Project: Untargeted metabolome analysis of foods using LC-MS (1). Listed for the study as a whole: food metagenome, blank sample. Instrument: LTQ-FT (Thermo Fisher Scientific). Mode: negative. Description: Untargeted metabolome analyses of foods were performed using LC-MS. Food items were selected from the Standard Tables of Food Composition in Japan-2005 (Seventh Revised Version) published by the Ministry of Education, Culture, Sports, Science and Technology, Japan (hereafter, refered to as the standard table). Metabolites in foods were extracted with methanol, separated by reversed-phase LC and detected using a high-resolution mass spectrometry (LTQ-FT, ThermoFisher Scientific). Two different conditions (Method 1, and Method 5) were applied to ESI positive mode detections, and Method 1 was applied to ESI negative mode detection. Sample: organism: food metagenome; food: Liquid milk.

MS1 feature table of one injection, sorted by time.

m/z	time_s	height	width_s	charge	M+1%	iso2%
495.107	712	1.7e5	17	1	12	-
1294.349	712	8.3e4	14	2	89	-
1161.252	712	5.8e4	12	1	41	-
794.126	712	5.6e4	46	-	-	-
789.173	712	5.4e4	8	-	-	-
609.181	712	3.4e4	19	-	-	-
394.593	712	3.4e4	15	-	-	-
797.115	712	2.9e4	50	-	-	-
857.117	712	2.7e4	12	-	-	-
537.162	714	2.1e5	15	1	22	-
879.165	714	7.7e4	10	1	27	-
379.074	714	3.8e4	13	-	-	-
1135.229	714	3.7e4	15	1	47	53
837.215	714	3.6e4	21	1	41	-
195.050	714	2.8e4	12	-	-	-
575.012	714	2.6e4	61	-	-	-
1139.840	716	3.8e4	6	-	-	-
917.120	716	3.7e4	10	-	-	-
1189.329	716	2.8e4	9	-	-	-
1169.351	716	2.6e4	13	-	-	-
912.256	718	5.9e5	13	1	27	9
689.182	718	8.8e4	15	1	26	30
613.790	718	7.0e4	15	-	-	-
1254.362	718	4.8e4	11	-	-	-
1192.362	718	3.5e4	13	-	-	-
1107.352	718	3.3e4	13	1	61	44
1010.230	718	3.1e4	13	-	-	-
1205.374	718	2.5e4	9	-	-	-
765.246	718	2.4e4	11	-	-	-
850.256	720	1.0e6	15	1	28	28
508.150	720	3.5e5	13	1	17	27
570.149	720	1.7e5	15	1	16	-
1043.322	720	1.3e5	11	1	40	-
507.152	720	1.1e5	15	-	-	-
799.190	720	5.9e4	13	-	-	-
668.124	720	4.5e4	15	-	-	-
472.174	720	4.2e4	15	-	-	-
1323.428	720	2.8e4	9	1	76	-
1385.424	720	2.5e4	13	-	-	-
347.073	720	2.4e4	13	-	-	-
639.216	723	4.4e5	11	1	16	29
981.323	723	2.3e5	13	1	40	37
770.282	723	1.5e5	9	-	-	-
701.215	723	1.3e5	11	1	20	-
1112.388	723	8.7e4	11	1	44	44
832.281	723	7.7e4	9	1	32	-
1174.386	723	7.3e4	9	1	43	-
924.188	723	4.9e4	15	1	32	61
772.278	723	4.0e4	9	-	-	-
1055.254	723	3.5e4	11	1	47	71
582.081	723	3.2e4	15	-	-	-
781.272	727	6.3e4	12	1	30	-
613.777	727	4.6e4	10	-	-	-
789.129	727	3.1e4	15	-	-	-
1123.378	727	2.8e4	12	1	35	-
394.574	727	2.6e4	10	-	-	-
418.109	729	6.6e4	18	1	16	29
690.492	729	4.7e4	10	-	-	-
967.334	729	4.0e4	12	1	31	27
613.769	729	3.8e4	10	-	-	-
650.205	731	1.2e6	18	1	21	4
308.097	731	5.1e5	16	1	8	-
760.217	731	6.9e4	35	1	26	27
864.298	731	4.5e4	14	1	43	23
344.073	731	2.6e4	18	-	-	-
691.232	731	2.5e4	14	1	30	-
522.191	731	2.4e4	12	-	-	-
617.197	733	1.6e5	12	1	20	-
256.058	733	1.1e5	16	-	-	-
529.183	733	5.6e4	20	1	20	-
748.181	733	4.8e4	16	1	21	-
406.072	733	4.0e4	16	-	-	-
992.313	733	3.6e4	18	1	38	-
1109.388	733	2.7e4	12	1	32	-
479.113	733	2.5e4	20	-	-	-
836.267	735	2.8e5	14	1	26	25
380.083	735	9.8e4	25	-	-	-
898.267	735	8.5e4	16	1	31	9
494.160	735	6.5e4	14	1	19	29
724.137	735	5.2e4	18	1	22	40
767.282	735	3.1e4	12	1	21	-
421.032	737	4.3e4	25	-	-	-
513.013	737	3.2e4	63	-	-	-
451.014	738	8.1e4	44	-	-	-
453.011	738	5.3e4	46	-	-	-
423.029	738	4.5e4	25	1	12	-
793.122	740	2.1e5	46	-	-	-
795.119	740	1.4e5	46	1	26	-
777.148	740	4.4e4	48	-	-	-
779.145	740	2.9e4	46	1	34	-
855.121	743	6.6e4	36	1	32	-
598.168	745	5.4e5	25	1	18	27
318.057	745	6.6e4	20	-	-	-
660.167	745	6.4e4	23	-	-	-
256.058	747	2.9e5	18	1	6	29
477.145	747	4.2e4	16	1	18	35
1161.244	750	6.2e4	39	1	35	15
608.197	752	3.2e4	18	1	23	-
535.124	754	8.7e4	15	1	16	34
499.148	756	7.0e4	15	1	16	-
597.123	756	2.4e4	15	1	17	-
803.150	762	4.6e4	45	1	25	39
380.083	762	4.1e4	27	-	-	-
377.082	765	1.5e6	24	-	-	-
387.111	765	8.1e5	33	-	-	-
461.043	765	4.3e4	45	1	14	-
447.131	771	2.2e5	16	1	12	2
632.196	778	2.1e5	14	1	20	4
290.086	778	5.6e4	14	1	11	-
736.126	778	2.5e4	32	-	-	-
974.304	778	2.5e4	14	1	39	-
387.111	785	8.4e5	9	1	12	2
729.219	785	3.8e5	45	1	24	-
341.106	785	1.3e5	45	-	-	-
683.216	785	8.2e4	47	-	-	-
813.179	785	3.5e4	38	-	-	-
471.071	788	7.1e4	38	1	13	6
546.234	790	1.2e5	9	1	18	-
878.313	790	7.3e4	9	1	30	26
536.206	790	6.5e4	9	1	18	28
888.341	790	6.3e4	9	1	25	10
515.120	792	2.7e4	11	1	17	-
586.040	794	1.1e5	16	1	16	3
656.243	794	5.5e4	9	-	-	-
581.081	794	3.3e4	7	-	-	-
470.148	797	9.6e4	7	-	-	-
497.120	799	1.1e6	13	1	16	2
706.044	799	5.7e4	9	1	25	-
348.980	799	4.9e4	9	1	10	-
936.020	799	3.5e4	9	1	35	-
363.935	799	2.9e4	9	-	-	-
399.945	801	2.8e5	9	1	9	-
520.957	801	1.5e5	11	1	14	-
742.053	801	9.7e4	15	1	19	-
1016.311	801	4.3e4	9	-	-	-
155.009	801	3.8e4	11	-	-	-
311.025	801	3.3e4	9	-	-	-
400.949	801	2.5e4	9	-	-	-
550.146	803	1.1e5	6	-	-	-
674.205	803	9.7e4	11	1	23	6
562.157	805	4.8e5	6	-	-	-
639.065	805	2.1e5	6	1	18	-
807.089	805	2.0e5	6	1	29	-
789.265	805	8.8e4	6	-	-	-
831.087	805	7.0e4	8	-	-	-
866.227	805	5.4e4	8	1	36	13
1034.196	805	4.3e4	6	-	-	-
613.803	805	2.8e4	8	-	-	-
842.229	805	2.8e4	6	-	-	-
586.154	807	1.0e6	8	1	22	-
435.954	807	4.6e5	13	1	9	2
603.979	807	4.1e5	8	1	9	-
191.019	807	2.4e5	11	1	6	-
411.956	807	3.4e4	8	-	-	-
690.526	807	2.8e4	11	-	-	-
628.978	807	2.6e4	8	1	35	10
946.085	807	2.4e4	11	1	27	-
636.192	809	2.9e5	8	1	22	4
627.977	809	2.3e5	11	1	24	4
383.043	809	9.9e4	8	1	14	-
804.215	809	7.5e4	6	-	-	-
320.060	809	5.4e4	9	-	-	-
589.024	809	3.9e4	11	1	18	-
816.131	809	2.8e4	11	-	-	-
564.994	809	2.7e4	9	-	-	-
689.102	809	2.6e4	8	-	-	-
420.998	814	1.9e5	17	1	9	6
405.025	814	7.0e4	17	1	12	-
778.061	814	6.6e4	25	1	29	4
763.106	816	2.5e4	23	1	25	-
377.082	834	2.5e5	18	1	13	-
387.111	840	5.7e5	48	-	-	-
377.082	850	4.3e5	28	-	-	-
571.085	850	7.6e4	99	1	16	-
497.121	850	5.2e4	51	1	18	-
379.079	852	1.3e5	50	-	-	-
586.040	852	6.0e4	94	1	14	-
721.188	855	1.0e5	84	-	-	-
720.195	855	9.0e4	78	-	-	-
913.192	855	4.0e4	88	-	-	-
669.060	860	2.5e4	55	-	-	-
719.191	862	3.6e5	86	-	-	-
487.125	862	8.8e4	32	1	17	-
378.086	862	4.7e4	65	-	-	-
431.137	862	4.4e4	53	1	14	-
555.112	862	3.3e4	94	-	-	-
642.157	865	4.1e4	84	1	19	-
601.132	870	2.6e4	92	1	17	5
439.081	882	1.8e5	153	-	-	-
781.190	882	9.2e4	86	-	-	-
379.079	885	1.1e5	36	-	-	-
439.072	885	9.1e4	113	-	-	-
387.111	892	6.7e5	28	-	-	-
378.086	918	2.7e4	43	-	-	-
379.080	942	6.5e4	11	-	-	-
471.071	971	5.0e4	235	1	13	-
379.080	1001	5.1e4	50	-	-	-
497.121	1038	1.6e5	39	1	15	2
729.219	1051	3.7e5	278	-	-	-
341.106	1065	1.3e5	294	-	-	-
